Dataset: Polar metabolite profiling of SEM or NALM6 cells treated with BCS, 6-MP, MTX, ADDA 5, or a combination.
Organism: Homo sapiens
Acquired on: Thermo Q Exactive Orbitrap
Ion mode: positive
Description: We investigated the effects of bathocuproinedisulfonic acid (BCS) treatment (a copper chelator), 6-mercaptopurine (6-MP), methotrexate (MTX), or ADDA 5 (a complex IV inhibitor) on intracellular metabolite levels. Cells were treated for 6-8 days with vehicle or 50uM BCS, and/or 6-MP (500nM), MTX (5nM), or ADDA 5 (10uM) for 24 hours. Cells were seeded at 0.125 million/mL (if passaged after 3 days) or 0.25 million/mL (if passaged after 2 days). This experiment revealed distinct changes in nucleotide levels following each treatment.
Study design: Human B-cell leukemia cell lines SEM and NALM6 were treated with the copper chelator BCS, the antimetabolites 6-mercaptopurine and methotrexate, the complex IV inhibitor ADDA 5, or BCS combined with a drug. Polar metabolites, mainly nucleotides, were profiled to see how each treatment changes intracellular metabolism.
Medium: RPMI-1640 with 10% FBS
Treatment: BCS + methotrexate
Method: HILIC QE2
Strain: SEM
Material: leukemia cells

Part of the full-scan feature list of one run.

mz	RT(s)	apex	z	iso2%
212.055	393	7.2e5	-	-
194.045	393	2.1e5	-	-
167.045	393	1.7e5	-	-
268.092	393	1.1e5	-	-
142.098	393	1.0e5	-	-
79.021	394	7.8e5	-	-
178.050	394	3.6e5	-	-
373.280	394	1.8e5	-	-
345.086	394	1.8e5	-	-
362.108	394	1.1e5	-	-
349.123	396	2.6e5	-	-
177.087	397	4.4e5	-	-
467.090	397	2.4e5	-	-
437.079	397	1.8e5	-	-
172.133	397	1.2e5	-	-
128.143	397	1.1e5	-	-
336.064	397	1.1e5	-	-
187.071	398	4.4e5	-	-
254.065	398	1.5e5	-	-
318.129	398	1.4e5	-	-
493.120	400	4.6e5	1	-
218.066	400	4.1e5	-	-
172.116	400	1.1e5	-	-
836.913	401	6.6e5	-	-
341.047	401	3.1e5	-	-
482.122	401	1.7e5	-	-
102.128	401	1.4e5	-	-
630.048	401	1.3e5	-	-
852.887	401	1.1e5	-	-
178.123	404	4.1e5	-	-
274.075	404	1.0e5	-	-
146.045	406	9.7e5	-	-
837.916	406	2.1e5	1	-
180.050	406	1.3e5	-	-
203.139	407	8.4e5	-	-
128.034	407	2.8e5	-	-
287.123	407	1.8e5	-	-
209.077	407	1.4e5	-	-
165.087	409	7.2e5	-	-
197.056	409	3.1e5	-	-
129.102	409	2.7e5	-	-
150.076	409	1.6e5	-	-
202.119	410	5.6e5	-	-
188.055	410	2.9e5	-	-
276.107	410	1.8e5	-	-
282.060	410	1.0e5	-	-
263.087	412	6.0e5	-	-
410.101	412	5.1e5	1	-
252.047	412	1.5e5	-	-
522.081	412	1.3e5	-	-
260.076	413	6.8e5	-	-
134.081	413	4.2e5	-	-
246.097	413	2.0e5	-	-
260.019	413	1.4e5	-	-
300.068	415	1.2e6	1	-
182.045	415	7.4e5	-	-
200.055	415	3.5e5	-	-
234.077	415	2.7e5	-	-
347.071	415	2.2e5	-	-
246.108	415	2.1e5	-	-
220.027	415	1.0e5	-	-
278.086	416	9.8e5	1	-
127.039	416	1.4e5	-	-
120.059	416	1.3e5	-	-
100.112	418	8.7e5	-	-
804.942	418	1.9e5	-	-
550.076	419	1.4e5	-	-
172.108	419	1.1e5	-	-
165.087	420	6.1e5	-	-
293.097	420	5.8e5	-	-
230.113	420	4.9e5	-	-
244.092	420	3.7e5	-	-
233.113	420	2.6e5	-	-
200.103	420	2.3e5	-	-
381.150	420	1.9e5	-	-
194.118	420	1.5e5	-	-
90.091	420	1.4e5	-	-
172.141	420	1.4e5	-	-
193.061	420	1.0e5	-	-
232.043	422	2.7e5	-	-
327.118	422	1.8e5	-	-
113.107	422	1.7e5	-	-
196.108	422	1.6e5	-	-
260.124	422	1.5e5	-	-
374.118	422	1.2e5	-	-
338.088	422	1.0e5	-	-
440.942	423	4.9e5	1	-
244.080	423	4.8e5	-	-
120.069	423	2.9e5	-	-
367.134	423	2.5e5	-	-
247.109	423	2.4e5	-	-
353.097	423	1.9e5	-	-
288.202	423	1.7e5	-	-
123.097	423	1.4e5	-	-
310.111	423	1.4e5	-	-
349.141	423	1.3e5	-	-
310.123	423	1.0e5	-	-
77.091	425	1.2e6	-	-
120.061	425	3.2e5	-	-
396.161	425	2.4e5	-	-
